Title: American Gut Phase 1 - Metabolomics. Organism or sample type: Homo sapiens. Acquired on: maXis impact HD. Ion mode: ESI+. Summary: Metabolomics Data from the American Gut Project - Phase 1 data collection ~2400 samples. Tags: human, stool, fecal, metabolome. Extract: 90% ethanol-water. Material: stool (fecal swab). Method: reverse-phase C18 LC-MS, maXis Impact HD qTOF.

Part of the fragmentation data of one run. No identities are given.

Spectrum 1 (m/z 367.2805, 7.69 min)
81.0692:10; 123.1158:8; 158.1107:10; 217.1886:8; 259.2425:10
278.9760:11; 313.2461:9; 322.2935:9; 329.3071:15; 367.2765:100

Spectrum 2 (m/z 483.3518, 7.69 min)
85.0993:10; 89.0588:11; 98.9820:6; 172.1136:5; 276.2166:6
373.2133:5; 399.3138:6; 432.8340:6; 481.3480:100; 481.8066:8

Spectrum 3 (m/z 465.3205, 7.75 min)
166.0924:9; 227.1861:13; 231.1314:10; 405.2955:13; 410.3484:9
427.3456:11; 445.3319:10; 446.3290:9; 463.3321:13; 465.3139:100

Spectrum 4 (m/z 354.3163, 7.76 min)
99.0644:9; 107.0551:10; 113.0258:9; 113.0732:14; 121.0691:11
133.0841:11; 177.1539:9; 313.2946:13; 314.3012:13; 331.3032:100

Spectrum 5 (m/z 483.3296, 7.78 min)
481.3499:100; 483.3311:11

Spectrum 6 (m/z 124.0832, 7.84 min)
123.0899:10; 124.0416:9; 124.0851:100

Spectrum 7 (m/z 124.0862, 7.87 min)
123.0952:4; 124.0411:15; 124.0654:4; 124.0866:100

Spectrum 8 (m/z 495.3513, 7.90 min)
87.0425:7; 89.0592:25; 109.0994:9; 133.0845:41; 177.1114:29
221.1401:10; 227.1992:12; 267.2610:6; 311.2922:100; 312.2948:24

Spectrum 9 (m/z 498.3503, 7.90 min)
89.0587:18; 124.0793:8; 133.0820:18; 177.1111:19; 311.2949:100
312.2982:19; 495.3203:39; 495.8354:27; 496.3273:13; 498.3484:14

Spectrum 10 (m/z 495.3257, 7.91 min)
87.0416:5; 89.0577:16; 133.0840:26; 171.1386:4; 177.1107:14
311.2928:100; 312.2966:15; 495.3236:89

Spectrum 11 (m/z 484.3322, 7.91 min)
89.0594:13; 127.0906:7; 171.1418:9; 311.2374:7; 311.2917:100
312.3037:18; 372.2299:8; 377.1935:7; 481.2581:11; 481.3492:11

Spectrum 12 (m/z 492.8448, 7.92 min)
87.0402:6; 89.0585:16; 133.0835:17; 171.1349:6; 177.1122:12
178.1199:6; 227.2032:7; 267.2662:4; 311.2928:100; 312.2971:14

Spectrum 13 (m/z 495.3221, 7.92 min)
89.0582:8; 133.0833:10; 155.0953:3; 177.1110:4; 199.1247:5
311.2934:65; 312.2985:17; 495.3220:100

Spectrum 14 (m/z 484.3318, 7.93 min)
89.0576:20; 144.0787:7; 166.0892:10; 254.2367:10; 267.2729:8
311.2934:100; 312.3004:20; 481.3020:10; 481.3591:9; 482.3431:10

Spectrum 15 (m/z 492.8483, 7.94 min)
89.0581:17; 133.0852:18; 177.1125:11; 188.1188:8; 267.2639:6
297.2776:11; 311.2937:100; 312.2929:20; 313.3002:7; 327.1968:6

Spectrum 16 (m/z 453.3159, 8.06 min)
133.0988:3; 146.1090:5; 175.1284:5; 191.1499:6; 193.9104:4
249.0897:4; 345.1609:4; 353.3024:2; 400.2984:3; 453.3214:100

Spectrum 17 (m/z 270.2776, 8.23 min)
85.0994:4; 97.0994:3; 123.1085:3; 189.1146:3; 227.0425:3
234.1862:4; 251.1608:3; 270.2763:100

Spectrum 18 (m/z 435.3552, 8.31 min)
98.9819:100; 149.1295:4; 177.1585:4; 198.9879:9; 247.0094:5
254.2036:5; 257.0980:5; 267.1783:12; 433.2588:4; 433.3040:10

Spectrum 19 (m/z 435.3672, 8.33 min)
98.9834:100; 116.9939:8; 165.1628:5; 178.9982:5; 194.9930:5
229.0031:19; 247.0095:6; 267.1772:5; 377.8634:5; 433.3067:9

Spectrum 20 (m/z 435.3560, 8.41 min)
98.9825:100; 164.9829:9; 210.9864:8; 213.0062:6; 229.0062:6
265.0661:6; 301.1254:8; 327.3223:6; 415.3495:7; 433.2909:10

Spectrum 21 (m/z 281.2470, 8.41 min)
84.0797:100; 126.9692:53; 149.1311:58; 259.8900:51; 266.2839:79
278.3318:74

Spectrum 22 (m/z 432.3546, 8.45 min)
98.9823:100; 109.0980:12; 110.0994:13; 165.0873:12; 189.0932:20
191.1073:31; 192.1073:20; 229.0078:14; 267.1693:13; 432.3555:33

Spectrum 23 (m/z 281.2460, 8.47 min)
81.0684:90; 111.0839:41; 123.1121:74; 149.1332:69; 166.1614:87
195.1702:67; 263.2168:100

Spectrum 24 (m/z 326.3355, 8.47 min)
95.0841:4; 266.2889:7; 282.3139:4; 284.2947:100; 285.2964:29
326.3403:24

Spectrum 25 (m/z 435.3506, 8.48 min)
98.9824:100; 116.9927:9; 182.9948:4; 189.0725:7; 192.1049:4
196.9740:5; 311.2755:6; 415.3512:6; 433.2950:22; 433.3589:15

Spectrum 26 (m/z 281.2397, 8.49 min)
81.0684:91; 83.0831:100; 97.0963:56; 105.0430:56; 121.0982:47
123.0777:61; 131.0837:51; 139.1055:46; 253.2411:74; 264.2327:56

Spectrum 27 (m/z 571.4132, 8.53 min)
81.0300:13; 115.1115:18; 117.0899:11; 173.1523:13; 175.1313:6
185.1325:12; 234.1747:5; 275.1086:6; 569.4007:100; 571.4112:14

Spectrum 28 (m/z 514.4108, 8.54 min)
142.0213:9; 246.9149:7; 267.3000:7; 379.3659:7; 495.4097:7
507.4604:7; 511.3601:84; 512.3670:44; 512.5057:13; 514.4178:100

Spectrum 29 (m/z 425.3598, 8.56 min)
133.0869:4; 186.1336:3; 319.2975:3; 379.3010:4; 380.3959:4
422.4988:3; 423.1995:3; 423.3040:7; 423.3419:5; 425.3553:100

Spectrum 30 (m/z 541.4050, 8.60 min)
87.0433:26; 211.1281:10; 282.2778:10; 309.2016:11; 375.2188:11
412.3502:15; 538.3684:14; 538.5472:10; 539.3990:26; 541.4058:100

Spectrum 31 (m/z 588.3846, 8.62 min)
117.0888:36; 227.1996:60; 228.2002:16; 310.3099:16; 366.2612:25
558.0161:32; 585.4178:19; 586.0494:21; 586.4253:22; 588.3896:100

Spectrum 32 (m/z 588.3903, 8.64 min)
117.0890:33; 175.1316:17; 227.2000:100; 310.3087:14; 311.2886:14
348.2519:14; 352.2491:15; 586.0405:24; 586.4130:25; 588.3827:74

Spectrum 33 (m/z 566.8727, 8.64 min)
175.1362:21; 199.1693:21; 227.2000:100; 228.2036:24; 282.2798:25
310.3158:18; 311.2961:39; 327.3337:28; 564.3019:32; 566.8742:93

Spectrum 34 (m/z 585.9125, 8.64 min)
83.0836:14; 175.1326:15; 227.2005:100; 233.1865:14; 244.1692:12
291.2205:13; 348.2522:16; 558.0188:14; 583.4913:14; 584.4000:12

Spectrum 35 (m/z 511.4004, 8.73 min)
175.1278:15; 227.1959:16; 254.2411:8; 283.2591:9; 490.3670:10
508.3641:20; 508.5465:16; 508.5838:10; 509.3724:8; 511.4005:100

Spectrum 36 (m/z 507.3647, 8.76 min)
95.0833:9; 133.0827:13; 155.0900:11; 227.1954:14; 251.1570:10
275.7085:16; 339.3228:36; 343.1242:10; 505.3245:15; 507.3674:100

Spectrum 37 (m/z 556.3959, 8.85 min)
87.0426:16; 95.0840:12; 117.0880:25; 262.1924:23; 464.7882:14
553.4106:100; 554.2897:15; 554.4135:42; 554.4540:11; 554.4959:11

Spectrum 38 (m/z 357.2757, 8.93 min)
121.1010:10; 176.1509:11; 216.1475:11; 243.2171:11; 247.1696:17
261.1805:12; 268.2970:10; 287.2024:9; 338.3413:9; 357.2777:100

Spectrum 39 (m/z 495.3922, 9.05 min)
80.9670:9; 87.0424:8; 98.9832:100; 151.1475:7; 155.0105:10
208.2049:7; 267.1731:14; 279.1721:8; 435.3596:11; 478.4904:8

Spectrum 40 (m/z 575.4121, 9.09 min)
81.0291:24; 101.0957:41; 117.0893:100; 137.1026:22; 175.1301:61
186.1195:35; 215.1413:33; 251.1960:19; 291.2140:24; 575.4117:19

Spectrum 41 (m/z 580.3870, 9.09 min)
81.0288:17; 87.0422:31; 117.0880:15; 175.1329:17; 227.1964:15
255.2288:25; 295.2895:16; 310.3048:15; 324.2771:15; 580.3874:100

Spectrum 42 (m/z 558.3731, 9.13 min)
87.0426:27; 124.0854:76; 125.0872:45; 299.2599:36; 300.2528:32
313.2722:37; 537.5073:47; 538.4886:31; 556.4055:30; 558.3784:100

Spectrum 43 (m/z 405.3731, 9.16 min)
102.1249:7; 111.0416:6; 124.0532:18; 137.0610:7; 148.1232:7
223.1197:7; 278.1205:8; 316.7714:7; 403.3559:16; 405.3690:100

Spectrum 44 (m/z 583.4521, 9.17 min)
117.0913:18; 244.1775:12; 273.1866:12; 280.2708:10; 302.2141:11
380.2388:9; 580.3981:15; 581.2577:10; 581.4451:25; 583.4560:100

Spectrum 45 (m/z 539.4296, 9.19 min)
223.0653:13; 256.2594:11; 270.2797:22; 281.2956:12; 282.2776:88
283.2865:12; 522.4829:19; 536.5008:11; 537.5314:31; 539.4303:100

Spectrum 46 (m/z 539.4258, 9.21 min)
87.0429:22; 282.2793:75; 283.2701:17; 299.3054:18; 523.4894:16
536.5751:14; 537.2481:15; 537.4892:15; 537.5297:40; 539.4279:100

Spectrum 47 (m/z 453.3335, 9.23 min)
98.9843:20; 140.1487:12; 155.0427:8; 167.0633:10; 187.0357:30
285.0937:9; 297.1242:9; 393.0410:10; 451.2214:18; 453.3300:100

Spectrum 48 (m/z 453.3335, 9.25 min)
98.9821:23; 117.0931:12; 132.0878:9; 146.9192:11; 187.0342:36
188.0440:9; 255.1311:13; 331.2188:10; 346.8605:13; 453.3321:100

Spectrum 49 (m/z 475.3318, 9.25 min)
98.9819:100; 267.1646:10; 268.1735:13; 313.2698:12; 432.3639:9
435.3589:37; 436.3715:10; 472.3312:16; 472.3611:11; 473.3031:17

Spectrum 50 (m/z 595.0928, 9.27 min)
81.0304:38; 115.0728:16; 117.0898:100; 118.0934:14; 175.1305:47
186.1231:36; 215.1417:43; 233.1766:33; 244.1649:13; 310.3080:32

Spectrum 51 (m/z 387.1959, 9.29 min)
163.1079:6; 222.1183:9; 225.0396:8; 248.2515:6; 259.1426:8
341.1961:14; 385.2504:8; 385.2980:12; 385.3345:10; 387.1997:100

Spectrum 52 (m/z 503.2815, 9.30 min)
103.0386:8; 116.0514:6; 297.1674:9; 365.2426:7; 367.7058:8
500.3353:6; 500.4531:10; 501.2708:8; 501.3702:13; 503.2839:100

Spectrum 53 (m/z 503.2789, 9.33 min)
122.0293:9; 133.0866:9; 133.1012:10; 198.0838:9; 454.4160:9
457.2823:8; 487.2726:8; 501.3242:10; 501.3601:17; 503.2820:100

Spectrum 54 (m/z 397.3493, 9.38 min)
133.0885:78; 166.0271:78; 179.1460:59; 295.1844:61; 297.1972:51
340.1911:76; 379.3082:100; 382.3365:54; 395.2505:85; 395.3301:61

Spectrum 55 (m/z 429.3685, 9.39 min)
137.0947:9; 165.0898:61; 166.0921:8; 167.0661:10; 175.1107:9
205.1238:12; 219.1360:11; 303.2335:7; 427.3003:47; 429.3700:100

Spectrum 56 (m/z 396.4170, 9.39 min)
83.0833:15; 121.0979:4; 148.0247:5; 172.1677:13; 223.1463:5
251.0084:5; 299.1262:5; 353.2618:5; 394.3826:5; 396.4160:100

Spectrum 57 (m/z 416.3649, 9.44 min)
83.0849:6; 150.0648:19; 151.0751:64; 152.0838:9; 164.0843:14
165.0893:8; 177.0948:6; 191.1050:17; 414.2901:8; 416.3637:100

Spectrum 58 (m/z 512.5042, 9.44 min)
89.0581:19; 242.2498:53; 252.2676:18; 270.2786:51; 283.2633:16
494.4485:24; 494.4971:42; 495.4951:42; 496.4869:19; 512.5078:100

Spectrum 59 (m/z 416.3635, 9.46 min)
119.0837:19; 122.0728:10; 150.0643:13; 151.0740:92; 152.0775:16
164.0819:7; 177.0884:8; 191.1040:9; 205.1224:15; 416.3649:100

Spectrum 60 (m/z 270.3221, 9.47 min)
103.0374:81; 133.0845:100; 140.1527:94; 213.9960:81
